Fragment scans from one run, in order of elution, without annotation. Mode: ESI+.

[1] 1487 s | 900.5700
peakList = [(844.542,6.1),(623.370,100.0),(622.343,86.0),(621.330,26.3),(567.337,5.1),(566.425,9.1),(510.427,6.5),(509.283,4.2),(279.219,4.7),(278.296,4.3)]

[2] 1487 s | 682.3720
peakList = [(637.312,12.1),(581.249,100.0),(525.185,44.3),(393.090,16.6),(337.028,12.3)]

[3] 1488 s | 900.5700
peakList = [(900.577,11.1),(844.682,7.1),(623.375,100.0),(622.388,94.1),(621.337,30.2),(567.396,7.7),(566.264,10.2),(565.327,5.4),(510.281,5.0)]

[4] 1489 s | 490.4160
peakList = [(473.426,4.2),(472.462,9.7),(445.322,44.6),(435.178,29.2),(428.064,4.2),(427.347,100.0)]

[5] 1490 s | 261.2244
peakList = [(243.176,100.0),(233.227,4.8),(187.139,5.9),(177.138,8.2),(173.131,6.9),(163.103,16.7),(161.097,7.3),(159.130,4.3),(149.079,11.4),(147.070,5.6),(135.051,8.4),(121.084,4.4)]

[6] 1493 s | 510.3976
peakList = [(493.428,32.1),(492.384,55.1),(455.246,5.4),(454.125,100.0),(453.127,28.5),(398.083,5.8),(324.309,4.1),(280.077,6.8),(279.126,4.5),(224.061,6.5),(223.016,8.5),(184.028,34.7)]

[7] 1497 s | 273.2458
peakList = [(264.874,4.7),(255.192,100.0),(245.267,16.3),(241.227,25.6),(231.260,8.8),(217.015,23.1),(213.209,4.4),(203.189,7.5),(191.222,5.8),(189.242,4.5),(177.153,8.2),(175.164,4.6),(161.164,8.5),(135.145,7.7),(121.113,5.4)]

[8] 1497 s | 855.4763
peakList = [(614.196,38.5),(508.153,100.0),(402.110,17.3),(273.092,95.8),(219.176,22.0),(163.113,47.7),(107.050,18.7)]

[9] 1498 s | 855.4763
peakList = [(727.080,4.2),(726.244,100.0),(670.200,81.7),(614.206,19.4)]

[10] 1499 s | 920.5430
peakList = [(903.703,58.0),(902.557,100.0),(885.713,19.2),(857.619,23.9),(829.491,15.7),(762.599,17.6),(707.549,15.9),(703.254,25.2),(702.185,18.2),(677.682,25.1),(643.469,58.9),(639.187,23.0),(630.304,22.3),(552.271,17.2),(504.184,21.3),(491.786,26.2),(421.271,19.6),(283.123,17.3)]

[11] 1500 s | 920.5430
peakList = [(903.812,46.8),(903.064,57.3),(862.544,30.9),(860.679,13.0),(856.849,21.2),(848.583,21.8),(835.279,19.8),(829.422,19.1),(780.803,14.6),(699.584,11.5),(678.309,18.3),(643.391,100.0),(638.295,12.1),(631.614,11.4),(618.534,16.0),(580.631,15.6),(562.022,15.9),(309.206,12.9)]

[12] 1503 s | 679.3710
peakList = [(664.556,16.4),(662.526,100.0),(661.710,89.0),(647.383,20.1),(643.727,22.9),(623.163,19.5),(621.467,75.2),(597.308,36.0),(492.553,24.6),(491.840,24.7),(480.394,28.4),(475.557,18.6),(461.323,17.8),(423.296,17.7),(377.294,16.0),(353.207,17.8),(220.211,27.3),(183.975,16.4)]

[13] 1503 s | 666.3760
peakList = [(621.317,100.0),(565.254,16.0),(509.191,38.2),(453.129,6.1),(433.158,4.7),(335.181,11.7),(279.118,8.5),(271.209,7.3)]

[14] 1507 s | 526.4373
peakList = [(509.435,56.7),(508.620,11.7),(507.555,10.3),(470.158,9.1),(340.308,7.0),(339.299,26.6),(327.830,4.1),(327.198,100.0)]

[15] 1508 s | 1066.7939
peakList = [(645.296,4.7),(388.409,4.6),(175.135,21.5),(173.122,4.1),(157.124,9.9),(155.108,22.6),(131.109,4.3),(129.092,9.3),(117.092,73.4),(115.077,100.0),(111.082,20.4),(99.081,19.1),(97.066,42.3)]

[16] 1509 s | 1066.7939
peakList = [(1057.620,8.9),(1034.792,22.6),(1002.884,100.0),(927.740,9.2),(695.544,8.9),(621.439,8.5),(523.510,20.1),(465.511,14.8),(407.275,31.9),(405.303,23.7),(389.272,10.2),(349.342,19.7),(347.248,34.3),(329.180,8.6),(289.206,21.6),(273.230,8.5),(271.244,43.0),(233.119,23.7)]

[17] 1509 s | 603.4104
peakList = [(603.403,27.7),(543.757,4.2),(514.364,4.5),(394.749,4.0),(385.161,32.8),(384.158,21.6),(347.298,4.4),(285.708,4.4),(284.270,35.1),(283.266,100.0),(219.176,4.9),(177.114,11.7),(133.087,35.4)]

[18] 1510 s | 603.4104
peakList = [(585.496,6.0),(545.418,100.0),(385.275,5.2),(384.261,5.0),(284.330,7.3),(283.286,12.7)]

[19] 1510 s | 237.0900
peakList = [(195.038,78.2),(134.980,12.9),(116.969,100.0)]

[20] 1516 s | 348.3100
peakList = [(348.313,100.0),(331.286,19.5),(330.283,24.7)]

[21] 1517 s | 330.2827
peakList = [(321.211,23.1),(314.320,10.8),(313.270,100.0),(312.189,96.4),(303.326,9.6),(302.318,34.7),(288.242,18.1),(285.253,20.9),(274.931,13.5),(270.333,31.7),(257.305,10.1),(254.054,16.2),(252.164,9.8),(251.209,18.1),(239.267,11.1),(237.214,12.0),(222.270,10.1),(102.124,24.7)]

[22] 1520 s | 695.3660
peakList = [(686.999,12.7),(683.196,14.2),(677.595,87.3),(676.914,16.4),(669.092,13.3),(667.605,12.8),(659.455,17.4),(639.291,100.0),(637.418,53.8),(622.495,38.1),(621.554,14.3),(536.467,14.0),(488.742,16.6),(312.282,19.6),(311.329,35.1),(283.344,16.1),(247.063,12.8),(219.230,26.1)]

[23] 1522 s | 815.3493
peakList = [(706.300,19.2),(650.245,39.3),(649.239,9.8),(594.176,5.8),(378.170,6.6),(312.302,5.1),(293.206,5.6),(284.270,14.9),(283.266,36.9),(218.987,4.9),(202.100,6.6),(201.094,16.7),(195.038,100.0),(184.075,25.7),(174.102,9.5),(173.098,21.9),(133.087,6.2),(116.969,61.0)]

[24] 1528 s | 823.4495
peakList = [(710.266,4.1),(580.962,4.6),(550.223,4.2),(545.526,4.0),(525.161,5.5),(507.249,4.2),(400.705,4.1),(366.667,4.3),(308.713,4.5),(284.270,16.0),(283.267,26.5),(250.291,4.6),(219.177,100.0),(200.873,4.3),(163.114,19.2),(133.087,12.7),(107.051,16.4)]

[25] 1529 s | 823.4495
peakList = [(694.257,100.0),(638.212,47.0),(582.183,13.5),(219.151,17.2)]

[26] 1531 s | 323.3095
peakList = [(306.130,5.4),(305.241,53.0),(287.309,13.2),(278.238,100.0),(267.239,4.1),(263.277,4.3)]

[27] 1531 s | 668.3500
peakList = [(639.324,7.4),(623.324,100.0),(622.316,7.3),(612.255,9.2),(567.259,7.8),(511.196,22.0),(510.195,9.8),(434.160,5.3),(433.160,12.4),(378.096,8.0),(377.095,13.8),(336.185,4.9),(236.176,14.6),(235.172,17.0),(179.109,7.6),(166.096,16.5),(165.093,43.9),(153.092,5.6)]

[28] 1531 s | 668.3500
peakList = [(639.465,5.3),(623.392,100.0),(622.389,12.7),(612.346,12.3),(278.258,4.5)]

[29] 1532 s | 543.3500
peakList = [(487.167,100.0),(353.191,7.6),(283.266,13.1),(133.087,5.0)]

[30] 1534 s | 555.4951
peakList = [(538.497,100.0),(521.495,21.6),(520.479,20.7),(503.539,5.5),(499.286,10.0),(278.220,5.6)]

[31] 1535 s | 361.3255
peakList = [(345.298,100.0),(344.315,12.2),(343.342,30.5),(333.260,11.4),(305.105,14.0),(291.177,5.0),(269.318,9.8),(268.239,21.5),(263.193,4.9),(235.254,5.2),(189.151,4.3),(143.062,4.3),(135.134,4.2)]

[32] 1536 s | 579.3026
peakList = [(445.290,6.5),(433.148,6.6),(398.909,7.0),(305.687,6.6),(301.236,6.1),(259.017,21.7),(213.054,9.3),(164.112,6.8),(148.107,5.9),(117.011,100.0)]

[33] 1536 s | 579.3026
peakList = [(570.759,16.6),(562.288,4.9),(561.374,15.0),(549.185,84.5),(523.198,100.0),(521.235,37.0),(520.586,6.2),(493.397,4.3),(465.258,91.9),(450.525,4.2),(433.206,9.6),(415.435,5.0)]

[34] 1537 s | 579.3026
peakList = [(561.423,23.1),(549.226,76.2),(547.391,8.1),(543.389,5.4),(523.192,100.0),(521.266,28.7),(520.637,5.8),(465.146,92.0),(450.470,4.9),(433.288,5.3),(335.249,5.1)]

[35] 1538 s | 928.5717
peakList = [(910.413,23.4),(900.313,7.9),(872.996,19.3),(850.809,7.7),(777.540,8.0),(746.624,9.2),(740.537,6.7),(722.070,27.1),(718.373,7.6),(676.943,24.1),(651.420,100.0),(635.044,8.2),(457.019,6.7),(432.439,7.1),(323.107,10.1),(314.105,8.3),(278.139,7.7),(261.200,10.8)]

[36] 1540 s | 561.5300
peakList = [(544.566,15.3),(543.396,20.8),(526.450,5.3),(525.407,5.2),(505.309,11.9),(282.259,70.7),(281.231,100.0),(280.218,59.0),(264.206,8.2),(263.284,6.3),(247.281,4.6),(246.252,5.9),(245.169,4.9)]

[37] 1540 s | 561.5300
peakList = [(544.569,14.4),(543.521,19.8),(526.462,5.2),(505.262,16.5),(282.253,59.0),(281.246,100.0),(280.202,54.1),(264.294,15.0),(263.321,9.9),(246.206,9.3),(245.253,5.3)]

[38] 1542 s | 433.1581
peakList = [(377.089,100.0),(335.157,20.6),(320.995,35.5),(279.070,30.4),(245.023,14.4),(223.017,9.1),(215.177,11.8)]

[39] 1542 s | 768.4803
peakList = [(751.395,4.6),(697.500,5.2),(696.425,70.8),(639.358,34.2),(627.645,46.4),(583.421,10.9),(573.601,4.5),(523.460,13.9),(509.522,11.3),(495.478,5.0),(489.336,85.7),(488.363,100.0),(487.301,36.9),(433.296,24.4),(432.334,18.7),(431.499,12.1),(377.222,6.8),(376.321,9.2)]

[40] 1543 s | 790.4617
peakList = [(718.485,5.4),(649.753,4.1),(511.253,21.7),(455.176,10.8),(302.234,100.0)]

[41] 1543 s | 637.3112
peakList = [(637.313,16.4),(581.250,100.0),(525.186,34.6),(469.123,4.4),(393.091,18.9),(337.027,7.6)]

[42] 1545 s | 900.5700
peakList = [(882.393,14.2),(868.520,10.4),(844.245,10.3),(838.530,11.1),(802.602,10.1),(800.227,4.1),(624.712,5.7),(623.432,77.5),(622.444,30.5),(621.443,100.0),(601.733,16.0),(536.775,12.4),(453.163,7.7),(343.133,9.7),(299.252,4.5),(279.338,24.8),(273.233,4.5)]

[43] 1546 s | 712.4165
peakList = [(703.602,8.3),(695.399,71.4),(694.362,7.5),(495.771,4.1),(433.110,100.0),(280.214,33.4),(263.189,9.8)]

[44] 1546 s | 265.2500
peakList = [(247.223,100.0),(246.232,19.8),(245.286,11.2),(208.247,4.1),(191.169,4.5),(189.193,4.9),(177.161,7.2),(176.211,7.9),(150.192,7.9),(149.130,5.6),(148.197,6.3),(139.090,4.5),(124.110,9.4),(111.139,4.4),(110.143,5.8)]

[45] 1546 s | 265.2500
peakList = [(247.230,100.0),(246.215,18.3),(245.222,10.8),(219.243,6.0),(209.142,6.5),(178.160,4.0),(152.122,6.8),(151.089,6.1),(150.162,5.9),(138.139,4.3),(135.138,4.5),(124.153,5.8),(110.114,6.9),(109.085,4.8),(96.078,4.1)]

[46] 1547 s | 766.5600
peakList = [(487.302,33.8),(431.239,97.1),(375.176,100.0)]

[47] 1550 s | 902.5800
peakList = [(885.724,29.4),(884.507,29.8),(874.444,24.0),(867.449,17.9),(857.707,15.3),(846.402,12.0),(845.313,21.1),(763.126,13.5),(650.286,22.2),(624.262,17.7),(623.205,31.9),(604.950,27.6),(603.570,100.0),(549.182,12.5),(511.217,20.0),(415.163,16.3),(414.289,81.9),(413.301,56.6)]

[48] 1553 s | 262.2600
peakList = [(217.210,17.2),(207.176,6.7),(206.132,8.5),(189.223,47.3),(183.172,7.2),(163.920,6.7),(161.208,13.5),(151.130,47.9),(147.177,11.9),(141.133,10.3),(135.126,23.8),(133.140,24.8),(127.098,10.4),(123.073,100.0),(111.101,12.0),(97.094,10.8),(93.103,8.8),(83.112,16.5)]

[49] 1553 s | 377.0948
peakList = [(321.008,100.0),(320.297,4.9),(279.057,20.1),(222.976,6.3)]

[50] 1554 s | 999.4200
peakList = [(943.359,90.6),(942.437,8.0),(887.308,20.7),(511.172,70.7),(455.113,100.0)]

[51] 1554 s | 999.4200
peakList = [(943.331,99.7),(942.043,4.2),(887.318,22.3),(511.223,66.1),(510.607,6.9),(455.124,100.0)]

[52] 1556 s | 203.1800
peakList = [(175.129,20.8),(161.082,49.7),(147.088,100.0),(135.139,6.2),(133.055,99.1),(121.095,32.7),(119.039,53.1),(109.125,5.7),(107.143,9.2),(105.076,12.0)]

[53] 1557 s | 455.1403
peakList = [(455.144,100.0),(438.289,6.0),(437.366,30.5),(409.391,4.6),(401.294,4.4),(399.150,10.7),(391.264,8.0),(383.435,6.4),(382.409,4.5),(375.228,44.7),(311.250,11.1),(257.237,4.0),(241.264,4.4),(217.036,4.1),(199.174,17.6),(185.135,6.0),(161.098,4.0),(115.095,6.8)]

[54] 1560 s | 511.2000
peakList = [(511.205,100.0),(455.141,83.1),(184.075,18.5),(104.108,11.3)]

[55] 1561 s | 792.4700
peakList = [(775.711,8.2),(774.442,17.3),(651.619,45.5),(575.737,5.7),(549.612,18.9),(547.462,8.0),(535.372,8.5),(521.505,67.5),(519.556,6.5),(513.267,40.4),(512.215,36.7),(511.285,10.4),(457.151,7.3),(456.318,9.1),(344.261,6.4),(304.229,45.1),(303.223,100.0),(302.205,92.2)]

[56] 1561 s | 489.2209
peakList = [(489.221,100.0),(433.159,44.9),(377.095,52.6),(347.083,3.0),(321.032,21.1),(165.032,3.4),(147.022,4.3),(117.011,4.0)]

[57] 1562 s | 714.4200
peakList = [(705.152,11.9),(697.511,31.2),(696.643,20.5),(682.491,8.6),(658.327,12.2),(435.222,83.7),(434.194,100.0),(433.180,60.9),(379.216,11.3),(378.241,7.7),(377.125,8.4),(370.333,7.0),(282.264,26.6),(281.324,54.9),(280.323,38.5),(265.312,8.2),(264.250,20.5),(263.291,7.1)]

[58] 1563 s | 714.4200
peakList = [(705.487,7.6),(697.431,36.4),(696.570,17.4),(682.447,8.3),(658.146,10.9),(435.263,100.0),(434.158,89.1),(433.166,42.6),(378.154,8.5),(377.142,7.5),(283.201,9.9),(282.259,34.5),(281.198,54.4),(280.216,71.9),(265.304,11.5),(264.162,21.8),(263.175,17.6),(246.248,11.2)]

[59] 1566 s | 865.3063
peakList = [(848.601,21.8),(847.572,15.4),(833.420,4.9),(809.226,4.3),(801.418,6.7),(579.661,4.2),(433.273,100.0),(377.160,41.4)]

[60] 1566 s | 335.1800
peakList = [(317.322,9.9),(305.072,5.2),(281.063,7.9),(279.081,100.0),(277.160,10.1),(271.182,41.4),(243.141,40.6),(223.012,18.6),(215.111,8.0),(213.192,8.2),(205.084,4.3),(193.061,4.1)]

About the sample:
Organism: Mus musculus
Acquired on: LTQ Orbitrap Velos
Preparation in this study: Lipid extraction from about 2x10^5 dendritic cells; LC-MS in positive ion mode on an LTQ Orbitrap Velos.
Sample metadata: treatment: mock inoculum; method: lipidomics, positive mode, LTQ Orbitrap Velos; material: dendritic cells; time: 4 h
Study: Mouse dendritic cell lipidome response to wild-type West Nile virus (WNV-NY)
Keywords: omics, proteomics, West Nile virus
